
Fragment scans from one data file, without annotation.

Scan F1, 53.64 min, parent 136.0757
MZ=91.0542|INT=78; MZ=94.0651|INT=704; MZ=119.0491|INT=22; MZ=136.0756|INT=999
